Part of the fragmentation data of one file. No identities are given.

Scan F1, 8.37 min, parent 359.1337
55.0148 59
109.0605 81
137.0590 999
138.0612 101
151.0711 71
161.0504 64
179.0697 754
180.0741 102
181.0776 14
191.0623 43
197.0808 609
198.0838 87
199.0723 22
203.0678 175
204.0664 24
216.9809 21
221.0739 16
245.0820 120
246.0797 18
252.9935 11
263.0898 59
264.1020 11
275.0912 15
292.0043 110
305.1004 35
310.0132 17
323.1101 27
341.1272 17
359.1324 39
